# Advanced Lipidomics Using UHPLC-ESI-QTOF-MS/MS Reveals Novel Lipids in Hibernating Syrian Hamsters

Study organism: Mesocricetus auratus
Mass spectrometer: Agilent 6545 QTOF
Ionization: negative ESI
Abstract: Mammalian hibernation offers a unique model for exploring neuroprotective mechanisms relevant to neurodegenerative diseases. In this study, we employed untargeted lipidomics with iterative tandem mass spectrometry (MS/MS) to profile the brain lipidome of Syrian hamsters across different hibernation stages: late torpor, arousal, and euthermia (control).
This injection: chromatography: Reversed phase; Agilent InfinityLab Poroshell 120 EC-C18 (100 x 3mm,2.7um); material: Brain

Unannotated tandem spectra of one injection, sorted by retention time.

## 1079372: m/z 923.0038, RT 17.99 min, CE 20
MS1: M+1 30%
masses: [64.004,94.909,124.967,320.386,337.771,343.247,411.816,594.994,596.004,618.898,635.002,677.000,677.992,734.254,758.902,758.999,818.926,841.000]
heights: [212,261,541,294,222,304,353,790,303,335,219,519,255,222,274,999,288,460]

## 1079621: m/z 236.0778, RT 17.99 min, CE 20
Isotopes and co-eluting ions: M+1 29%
masses: [48.974,59.015,79.938,80.889,125.092,132.047,156.109,158.808,179.903,192.114,232.287]
heights: [747,811,149,650,259,999,353,75,419,292,399]

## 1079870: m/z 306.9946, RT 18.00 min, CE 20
masses: [59.014,97.081,101.000,102.004,141.018,183.001,287.092,288.929]
heights: [640,73,214,132,999,141,121,220]

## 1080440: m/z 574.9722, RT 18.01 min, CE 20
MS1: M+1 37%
masses: [59.013,96.091,101.000,141.014,156.063,164.954,224.994,240.106,265.004,279.838,289.793,298.902,306.995,347.010,388.998,394.838,470.812,510.106]
heights: [145,179,140,196,142,220,219,187,156,100,98,113,999,145,342,98,187,125]

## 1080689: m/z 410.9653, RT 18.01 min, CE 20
masses: [52.927,101.003,113.023,117.975,122.968,141.018,155.068,169.191,183.006,184.004,204.971,218.012,246.987,258.321,323.041,376.017,390.781,401.759]
heights: [76,114,115,74,999,81,114,113,345,73,160,84,72,93,104,101,84,87]

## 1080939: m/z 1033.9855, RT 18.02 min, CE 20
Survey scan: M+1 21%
masses: [68.996,112.985,168.972,1033.978]
heights: [88,999,35,37]

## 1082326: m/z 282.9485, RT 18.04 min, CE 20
masses: [59.013,71.015,118.943,140.881,179.172,200.911,200.946,265.015]
heights: [999,82,279,181,174,61,212,83]

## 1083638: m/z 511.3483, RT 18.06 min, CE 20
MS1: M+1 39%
masses: [59.016,101.000,130.088,141.016,145.821,183.003,187.904,265.008,305.001,324.660,347.012,362.085,364.669,378.251,426.314,436.149,451.331,452.330]
heights: [72,63,91,328,86,172,70,140,134,103,158,110,94,91,94,61,999,63]

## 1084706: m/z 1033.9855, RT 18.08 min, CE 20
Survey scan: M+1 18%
masses: [68.996,112.985,1033.983]
heights: [59,999,56]

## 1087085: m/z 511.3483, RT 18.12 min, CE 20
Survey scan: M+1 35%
masses: [117.009,141.017,142.018,147.166,149.927,175.981,183.002,206.965,215.256,223.022,257.986,265.007,326.907,327.946,347.004,408.951,451.327,458.520]
heights: [131,170,79,135,74,79,251,217,105,82,148,347,200,130,73,131,999,171]

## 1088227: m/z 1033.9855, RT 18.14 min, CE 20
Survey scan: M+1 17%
masses: [68.997,112.985]
heights: [108,999]

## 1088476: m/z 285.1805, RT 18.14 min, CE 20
masses: [59.015,83.050,121.956,123.964,183.072,186.217,198.915,202.917,207.151,213.927,225.161,233.136,239.105,242.064,242.903,244.091,249.149,261.015]
heights: [999,214,247,210,180,194,150,205,328,287,226,322,218,137,118,179,189,249]

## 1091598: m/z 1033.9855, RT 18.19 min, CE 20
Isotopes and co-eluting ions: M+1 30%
masses: [68.995,112.985,1033.983]
heights: [129,999,45]

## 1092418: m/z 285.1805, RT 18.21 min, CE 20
masses: [58.035,59.014,166.075,182.922,223.205,226.916,239.777,264.925,265.910,267.194]
heights: [87,999,137,198,167,396,66,66,102,122]

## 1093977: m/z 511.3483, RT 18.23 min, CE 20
masses: [59.016,141.018,182.870,223.013,225.015,264.925,265.009,306.916,336.001,346.920,347.944,375.829,386.890,399.492,406.875,439.317,451.330,485.332]
heights: [63,234,78,101,57,81,131,65,83,138,71,65,85,63,87,78,999,59]

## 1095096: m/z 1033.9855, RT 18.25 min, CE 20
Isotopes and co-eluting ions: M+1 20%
masses: [68.996,112.986,1033.990]
heights: [66,999,32]

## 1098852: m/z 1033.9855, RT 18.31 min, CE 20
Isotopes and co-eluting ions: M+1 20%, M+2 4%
masses: [68.995,112.986]
heights: [82,999]

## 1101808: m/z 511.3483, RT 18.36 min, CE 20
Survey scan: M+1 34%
masses: [42.022,59.013,63.986,82.084,112.071,141.017,183.003,260.885,265.009,326.951,347.046,347.821,378.920,385.708,388.176,409.907,451.329,452.334]
heights: [71,164,155,67,79,333,233,73,157,104,61,71,75,62,65,49,999,231]

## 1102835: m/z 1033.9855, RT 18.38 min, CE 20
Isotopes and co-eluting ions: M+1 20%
masses: [68.995,112.985,1033.988]
heights: [42,999,48]

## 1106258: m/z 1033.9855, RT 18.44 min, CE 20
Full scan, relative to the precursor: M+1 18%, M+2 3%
masses: [68.996,112.985,1033.986]
heights: [52,999,49]

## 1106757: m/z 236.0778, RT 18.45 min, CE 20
masses: [43.002,48.974,59.917,63.962,79.938,80.984,102.887,189.197]
heights: [159,473,74,999,928,364,163,104]

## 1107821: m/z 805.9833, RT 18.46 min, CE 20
masses: [140.993,182.964,230.073,264.903,267.778,268.239,271.985,297.924,306.824,356.047,385.046,419.909,560.816,627.120,629.934,731.302,739.656,805.987]
heights: [124,56,36,91,70,72,74,37,57,46,57,68,51,70,36,42,115,999]

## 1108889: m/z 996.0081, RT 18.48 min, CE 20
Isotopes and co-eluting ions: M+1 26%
masses: [123.959,127.141,151.016,168.968,340.824,357.932,379.935,406.187,416.379,469.947,503.972,581.956,603.956,610.436,693.967,789.989,805.983,827.992]
heights: [185,240,190,241,208,999,248,244,269,530,148,567,182,153,346,119,614,183]

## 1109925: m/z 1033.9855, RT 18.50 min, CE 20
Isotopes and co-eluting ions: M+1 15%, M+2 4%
masses: [68.996,112.985,113.989,1033.987]
heights: [87,999,34,49]

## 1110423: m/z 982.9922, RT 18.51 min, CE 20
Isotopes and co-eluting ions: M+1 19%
masses: [61.989,124.948,201.222,224.925,240.878,246.929,247.862,283.773,292.758,350.814,372.851,423.466,603.963,806.992,807.981,808.992,962.925,982.981]
heights: [999,231,112,193,263,124,175,185,102,110,235,117,212,181,125,215,151,138]

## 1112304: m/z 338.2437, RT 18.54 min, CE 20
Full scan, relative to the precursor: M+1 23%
masses: [90.994,168.818,169.198,182.029,194.894,207.151,225.157,226.095,238.155,288.274,320.231,338.242]
heights: [155,130,60,80,130,52,303,109,165,88,454,999]

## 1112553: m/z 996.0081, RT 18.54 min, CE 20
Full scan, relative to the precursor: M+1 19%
masses: [189.016,227.944,245.913,357.931,377.833,469.946,581.956,593.979,603.963,621.736,632.352,705.992,710.263,788.048,790.001,805.982,827.992,966.351]
heights: [220,150,456,533,189,999,538,206,637,202,212,271,285,185,191,884,351,248]

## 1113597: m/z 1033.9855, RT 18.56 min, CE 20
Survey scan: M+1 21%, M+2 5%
masses: [68.995,112.986,1033.985]
heights: [51,999,33]

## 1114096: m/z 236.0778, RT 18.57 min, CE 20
masses: [48.976,73.097,79.939,100.076,108.944,119.049,132.049,154.011,177.085,218.777]
heights: [269,76,999,246,135,185,315,472,169,60]

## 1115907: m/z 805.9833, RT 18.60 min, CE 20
masses: [169.971,180.971,207.946,221.934,251.937,269.178,316.238,354.894,421.085,444.937,462.345,489.789,493.286,508.875,524.307,762.889,783.392,805.982]
heights: [46,58,45,43,39,41,84,106,104,74,112,37,44,160,76,63,56,999]

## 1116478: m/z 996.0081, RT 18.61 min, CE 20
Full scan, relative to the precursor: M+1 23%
masses: [122.971,134.904,305.019,312.094,341.855,357.940,469.945,568.081,581.961,603.955,604.664,638.440,693.972,805.986,827.982,840.739,874.731,954.718]
heights: [163,122,103,110,164,173,445,148,999,289,99,157,371,523,166,219,235,116]

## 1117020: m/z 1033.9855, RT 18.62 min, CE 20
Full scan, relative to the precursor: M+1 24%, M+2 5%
masses: [68.996,112.986,1033.981]
heights: [64,999,60]

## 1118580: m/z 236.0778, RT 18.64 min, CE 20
masses: [48.989,54.059,79.941,110.971,132.051,132.913,192.013,217.905]
heights: [703,920,672,330,999,554,608,652]

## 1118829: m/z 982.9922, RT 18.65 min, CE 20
masses: [59.015,61.989,122.967,192.969,368.227,371.114,492.453,515.844,552.591,603.955,694.981,784.862,806.978,807.985,808.934,808.993,970.660,982.981]
heights: [115,999,127,229,127,207,112,191,192,104,146,145,228,104,194,368,116,163]

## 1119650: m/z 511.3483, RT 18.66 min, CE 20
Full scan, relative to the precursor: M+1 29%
masses: [59.013,122.967,141.017,142.022,160.798,163.035,182.969,183.003,186.853,223.019,238.960,265.008,284.877,366.962,451.302,451.329,452.328,482.259]
heights: [89,73,122,101,59,63,205,437,83,213,80,121,105,76,109,999,133,90]

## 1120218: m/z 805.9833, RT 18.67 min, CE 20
masses: [74.081,122.969,124.963,155.974,170.006,338.953,342.976,350.996,393.675,487.060,498.245,560.149,598.901,719.843,723.904,729.234,759.869,805.982]
heights: [90,83,58,75,61,59,123,34,47,79,46,35,53,62,78,42,35,999]

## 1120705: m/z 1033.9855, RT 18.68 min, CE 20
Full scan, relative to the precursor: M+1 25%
masses: [68.995,112.985,1033.989]
heights: [122,999,36]

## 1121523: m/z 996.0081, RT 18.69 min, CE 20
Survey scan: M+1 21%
masses: [88.914,122.967,168.958,357.932,379.934,440.719,469.943,470.944,481.969,581.957,597.057,603.958,693.920,705.991,790.997,805.982,827.982,859.819]
heights: [221,265,174,544,344,169,839,231,610,969,283,999,283,256,170,940,259,261]

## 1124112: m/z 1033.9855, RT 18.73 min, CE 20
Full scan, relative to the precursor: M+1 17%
masses: [68.995,112.986]
heights: [160,999]

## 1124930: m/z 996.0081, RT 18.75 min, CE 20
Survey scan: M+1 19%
masses: [122.967,357.931,379.935,469.947,565.963,581.958,603.961,659.651,693.977,694.972,705.989,727.986,789.992,805.985,831.767,892.208,987.134,988.439]
heights: [478,343,254,919,184,999,343,286,225,170,207,215,150,998,158,445,179,151]

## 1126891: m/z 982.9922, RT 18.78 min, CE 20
masses: [61.989,90.943,143.989,168.972,178.895,228.937,440.215,469.945,478.933,484.796,641.938,647.745,806.001,806.987,807.991,808.992,809.991,982.989]
heights: [999,93,113,121,107,150,106,108,86,134,95,87,91,203,280,275,92,213]

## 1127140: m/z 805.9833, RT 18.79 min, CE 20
masses: [121.078,122.971,128.933,140.005,164.855,384.412,397.819,425.653,437.920,580.581,609.810,628.495,656.032,725.635,728.101,739.819,747.011,805.986]
heights: [62,37,57,39,76,40,127,45,37,59,62,66,40,40,154,139,37,999]

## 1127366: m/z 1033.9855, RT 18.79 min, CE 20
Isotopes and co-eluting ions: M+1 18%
masses: [68.996,112.985,1033.988]
heights: [59,999,38]

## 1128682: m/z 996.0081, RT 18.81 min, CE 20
masses: [151.017,167.975,295.744,352.978,357.934,379.935,438.758,451.951,469.946,481.969,581.957,603.962,611.237,693.974,705.983,721.784,727.983,805.986]
heights: [157,142,194,98,163,102,95,94,757,121,999,381,98,392,101,93,106,487]

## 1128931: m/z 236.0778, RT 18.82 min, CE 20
masses: [73.980,79.941,102.954,114.037,116.970,124.153,124.948,132.050]
heights: [265,999,164,479,327,336,110,567]

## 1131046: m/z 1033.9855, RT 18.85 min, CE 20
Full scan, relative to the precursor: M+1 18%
masses: [68.996,112.985,1033.987]
heights: [78,999,70]

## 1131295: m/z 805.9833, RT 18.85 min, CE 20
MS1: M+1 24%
masses: [85.098,122.967,168.968,183.003,301.962,382.440,413.009,483.885,509.557,609.739,622.777,641.957,682.343,723.970,746.100,754.600,787.199,805.984]
heights: [109,155,212,72,49,68,61,51,47,60,47,121,60,71,68,52,48,999]

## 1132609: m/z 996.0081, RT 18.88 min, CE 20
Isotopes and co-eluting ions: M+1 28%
masses: [151.143,245.913,279.771,379.931,431.372,469.945,481.967,544.518,581.959,603.957,693.973,720.337,789.952,805.986,872.306,914.830,951.107,976.598]
heights: [203,451,156,396,301,726,362,250,999,676,229,296,255,420,174,205,197,233]

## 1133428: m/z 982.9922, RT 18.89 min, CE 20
masses: [61.989,111.008,145.904,204.938,227.896,269.259,307.896,373.071,417.974,496.681,718.298,805.991,806.982,807.995,808.987,916.723,962.814,982.989]
heights: [999,177,222,235,204,232,204,168,174,255,187,196,336,189,543,183,236,645]

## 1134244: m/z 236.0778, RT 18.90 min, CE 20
masses: [79.938,132.049,136.000,163.012,175.061,178.926,185.014]
heights: [999,309,640,674,382,382,287]

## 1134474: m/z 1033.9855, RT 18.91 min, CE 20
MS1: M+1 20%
masses: [112.985,1033.986]
heights: [999,47]

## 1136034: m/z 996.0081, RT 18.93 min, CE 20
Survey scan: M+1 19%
masses: [161.042,256.931,317.947,357.928,379.929,469.944,481.961,501.214,524.443,581.914,581.959,595.827,618.181,701.648,805.987,827.975,830.203,852.265]
heights: [99,130,133,329,114,181,263,227,180,94,999,124,161,155,446,176,97,112]

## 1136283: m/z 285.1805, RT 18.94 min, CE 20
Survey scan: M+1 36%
masses: [59.015,115.841,133.165,135.175,144.026,159.957,189.857,192.057,202.937,202.956,202.990,205.009,223.210,225.158,259.881]
heights: [999,30,44,84,78,33,46,42,100,109,42,170,99,347,135]

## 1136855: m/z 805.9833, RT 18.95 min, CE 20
masses: [122.969,124.145,169.103,227.103,239.164,310.916,329.166,333.258,428.087,547.247,556.914,602.000,661.321,681.951,704.873,721.177,761.977,805.983]
heights: [136,61,78,115,74,160,76,63,68,69,131,88,178,110,94,104,68,999]

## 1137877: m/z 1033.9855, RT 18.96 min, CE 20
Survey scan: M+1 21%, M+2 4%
masses: [68.995,112.985]
heights: [61,999]

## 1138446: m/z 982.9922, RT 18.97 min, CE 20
masses: [60.016,61.989,117.850,143.905,176.156,248.891,249.989,289.346,308.806,381.149,409.661,423.734,521.051,805.666,808.989,902.783,920.683,982.995]
heights: [96,999,85,63,69,118,75,90,96,77,152,72,85,90,311,92,71,303]

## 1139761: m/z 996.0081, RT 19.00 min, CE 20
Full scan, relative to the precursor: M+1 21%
masses: [91.000,111.005,189.116,298.758,357.937,367.821,369.950,469.945,525.494,578.515,581.958,603.959,626.276,681.581,693.972,789.993,805.983,967.584]
heights: [108,180,180,283,129,125,176,999,189,134,581,533,184,315,332,236,280,204]
